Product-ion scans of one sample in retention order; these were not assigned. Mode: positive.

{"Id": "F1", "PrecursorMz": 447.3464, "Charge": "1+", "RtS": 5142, "data": [[99.0860, 12], [141.1461, 64], [141.9175, 2], [149.0844, 3], [287.1661, 3], [289.1270, 100], [307.1542, 26], [389.1249, 1], [429.4296, 4], [430.8480, 5]]}

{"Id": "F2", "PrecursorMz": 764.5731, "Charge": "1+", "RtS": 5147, "data": [[578.6953, 18], [623.6772, 19], [640.8633, 18], [679.6334, 31], [704.4552, 54], [705.6702, 34], [706.6212, 21], [721.5818, 51], [746.6205, 100], [747.4857, 48]]}

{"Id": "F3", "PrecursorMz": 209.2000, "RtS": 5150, "data": [[125.0755, 5], [149.0098, 62], [153.1770, 3], [167.0615, 33], [173.0984, 4], [181.1829, 7], [182.2312, 10], [190.1490, 5], [191.0805, 100], [192.1791, 5]]}

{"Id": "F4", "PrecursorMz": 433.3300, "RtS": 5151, "data": [[98.9843, 100], [149.0234, 4], [154.1213, 2], [208.9533, 26], [210.9503, 35], [212.9456, 3], [320.9199, 6], [322.9170, 6], [392.8471, 3], [433.3277, 5]]}

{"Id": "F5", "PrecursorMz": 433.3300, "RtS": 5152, "data": [[85.0888, 15], [127.1596, 23], [275.0913, 42], [289.0794, 44], [318.9996, 12], [320.9322, 100], [322.9349, 76], [373.2565, 20], [415.3930, 49], [416.3045, 23]]}

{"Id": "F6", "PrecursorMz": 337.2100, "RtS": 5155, "data": [[237.1054, 10], [249.2281, 8], [277.1551, 40], [278.2158, 21], [293.2619, 14], [295.1942, 20], [301.2044, 15], [309.1783, 9], [319.2064, 100], [320.1225, 20]]}

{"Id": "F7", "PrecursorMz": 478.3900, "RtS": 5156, "data": [[167.9943, 2], [263.9011, 2], [304.9050, 10], [322.9150, 34], [359.8434, 2], [360.8393, 28], [418.8562, 14], [419.8531, 100], [436.8523, 2], [437.8650, 5]]}

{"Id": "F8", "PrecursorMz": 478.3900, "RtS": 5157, "data": [[360.8451, 22], [404.2589, 16], [418.3346, 51], [419.2063, 41], [420.0915, 49], [433.4485, 25], [443.3736, 19], [447.4400, 21], [460.2028, 100], [461.3451, 80]]}

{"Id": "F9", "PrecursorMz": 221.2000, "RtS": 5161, "data": [[125.1559, 12], [145.1427, 9], [149.1616, 22], [161.1529, 35], [162.0732, 11], [163.1224, 16], [165.0564, 27], [175.1181, 16], [179.1234, 31], [203.1919, 100]]}

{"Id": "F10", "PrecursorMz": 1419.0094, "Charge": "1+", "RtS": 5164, "data": [[843.6299, 59], [871.3824, 52], [872.6608, 70], [1155.1927, 50], [1358.4442, 47], [1359.4558, 59], [1361.0992, 57], [1376.2695, 47], [1400.6167, 100], [1402.4114, 47]]}

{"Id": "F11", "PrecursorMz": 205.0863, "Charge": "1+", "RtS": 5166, "data": [[101.9783, 67], [123.9744, 61], [130.1237, 92], [132.0227, 75], [135.1172, 100], [145.0262, 63]]}

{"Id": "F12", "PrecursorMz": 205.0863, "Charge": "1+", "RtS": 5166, "data": [[116.1377, 12], [117.1470, 9], [121.0608, 7], [147.1392, 36], [148.1054, 8], [149.0580, 100], [163.1409, 45], [171.1458, 12], [175.0106, 7], [188.0656, 30]]}

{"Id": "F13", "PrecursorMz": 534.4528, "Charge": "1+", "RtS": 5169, "data": [[415.7957, 40], [416.9453, 20], [434.0464, 16], [473.9915, 54], [474.9599, 89], [476.0815, 31], [490.1362, 22], [516.4304, 100], [517.2828, 39], [526.2137, 15]]}

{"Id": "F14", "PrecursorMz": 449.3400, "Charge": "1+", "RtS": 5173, "data": [[141.1672, 43], [142.1772, 24], [290.1501, 42], [291.2227, 54], [309.2786, 14], [375.2135, 16], [391.3213, 16], [404.4498, 16], [431.4122, 100], [432.3252, 40]]}

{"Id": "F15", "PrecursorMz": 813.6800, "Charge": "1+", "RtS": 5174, "data": [[184.0192, 100], [208.0568, 9], [605.9457, 4], [606.7766, 9], [628.6029, 5], [726.4701, 20], [753.8905, 12], [754.8040, 9], [755.7509, 7], [795.8890, 41]]}

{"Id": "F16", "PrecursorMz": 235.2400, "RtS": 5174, "data": [[95.0857, 3], [105.0337, 7], [109.1012, 2], [118.1228, 100], [132.9633, 4], [156.9996, 6], [179.1068, 12], [193.0208, 12], [207.0805, 11], [217.1958, 5]]}

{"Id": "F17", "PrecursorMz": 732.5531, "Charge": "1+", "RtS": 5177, "data": [[184.0382, 100], [393.4277, 7], [547.5634, 4], [591.6038, 10], [647.6917, 4], [671.9633, 4], [672.8601, 10], [714.0217, 12], [714.9502, 21], [715.8223, 36]]}

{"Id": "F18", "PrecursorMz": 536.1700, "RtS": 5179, "data": [[149.0452, 36], [167.0557, 14], [281.0517, 49], [299.0623, 100], [320.9199, 14], [344.9769, 11], [359.0291, 17], [415.0374, 53], [417.8578, 39], [476.8712, 82]]}

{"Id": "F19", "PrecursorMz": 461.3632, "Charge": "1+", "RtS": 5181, "data": [[85.0920, 24], [99.0816, 33], [141.0662, 56], [155.0970, 51], [289.1558, 100], [303.1813, 74], [307.2002, 40], [321.2723, 27], [401.0926, 29], [443.3484, 47]]}

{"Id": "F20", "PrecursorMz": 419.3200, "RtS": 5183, "data": [[127.0996, 61], [148.9489, 30], [274.1965, 12], [275.1405, 100], [293.2378, 34], [297.2256, 24], [359.1506, 26], [361.1461, 13], [401.3015, 42], [402.3094, 18]]}

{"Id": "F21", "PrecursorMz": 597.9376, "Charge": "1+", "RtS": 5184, "data": [[458.2665, 16], [513.0937, 23], [537.9244, 91], [539.3077, 26], [540.3694, 18], [554.5654, 22], [563.5324, 15], [579.5314, 55], [580.4788, 100], [581.5833, 66]]}

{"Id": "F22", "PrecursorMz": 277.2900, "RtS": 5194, "data": [[132.1050, 38], [146.1158, 100], [203.0638, 4], [217.0674, 4], [219.1788, 2], [221.1880, 3], [231.2744, 2], [235.1458, 4], [259.1346, 15], [260.1180, 2]]}

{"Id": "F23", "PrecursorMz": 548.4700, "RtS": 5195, "data": [[463.5097, 11], [471.4439, 13], [475.5523, 35], [487.0889, 13], [488.2294, 30], [489.2854, 21], [490.4643, 12], [530.5509, 100], [531.3857, 74], [532.1390, 14]]}

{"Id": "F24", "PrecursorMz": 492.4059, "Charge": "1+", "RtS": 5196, "data": [[407.4416, 13], [432.2286, 33], [433.0708, 19], [434.2401, 12], [447.3520, 100], [449.3538, 13], [457.3404, 13], [474.3486, 84], [475.3181, 44], [483.9400, 13]]}

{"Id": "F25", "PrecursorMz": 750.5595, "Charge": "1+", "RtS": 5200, "data": [[387.0791, 9], [390.3917, 19], [412.4200, 14], [626.6874, 20], [652.5687, 9], [665.5371, 9], [690.5620, 9], [707.0903, 9], [707.6981, 100], [732.5381, 23]]}

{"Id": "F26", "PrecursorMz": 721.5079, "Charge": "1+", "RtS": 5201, "data": [[184.0061, 54], [591.5886, 20], [595.5158, 46], [597.6016, 31], [636.4628, 20], [661.3580, 70], [662.2472, 22], [663.3501, 21], [703.4408, 100], [704.5577, 49]]}

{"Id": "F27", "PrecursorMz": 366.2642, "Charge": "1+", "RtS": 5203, "data": [[305.9355, 38], [307.1513, 30], [308.2064, 22], [309.0759, 9], [321.2790, 15], [322.2319, 16], [324.2081, 21], [325.1964, 11], [348.2458, 100], [349.3100, 51]]}

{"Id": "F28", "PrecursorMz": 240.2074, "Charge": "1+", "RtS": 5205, "data": [[100.1081, 44], [114.1340, 2], [141.0554, 9], [180.0795, 10], [181.1274, 100], [181.9893, 2], [196.0993, 2], [198.2106, 5], [222.1203, 13], [223.2190, 7]]}

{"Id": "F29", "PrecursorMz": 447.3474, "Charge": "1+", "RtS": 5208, "data": [[85.0939, 14], [99.1106, 12], [141.0679, 56], [148.9810, 4], [289.0928, 100], [307.1828, 25], [387.2728, 2], [403.2321, 2], [429.4279, 4], [431.1950, 4]]}

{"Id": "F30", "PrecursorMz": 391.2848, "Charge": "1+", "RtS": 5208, "data": [[71.0643, 11], [113.0958, 28], [149.0118, 79], [167.0047, 16], [261.1331, 17], [279.1066, 100], [279.8878, 2], [307.3399, 2], [331.1809, 3], [373.2423, 8]]}

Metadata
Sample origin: Homo sapiens
MS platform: LTQ Orbitrap Velos
Method: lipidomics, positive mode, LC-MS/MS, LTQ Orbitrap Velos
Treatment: mock infection
Extract: MPLEx chloroform/methanol, lipid phase
Time: 36 h
Material: primary human airway epithelial cells
Title: Primary human airway epithelial cells lipidome response to an icMERS coronavirus
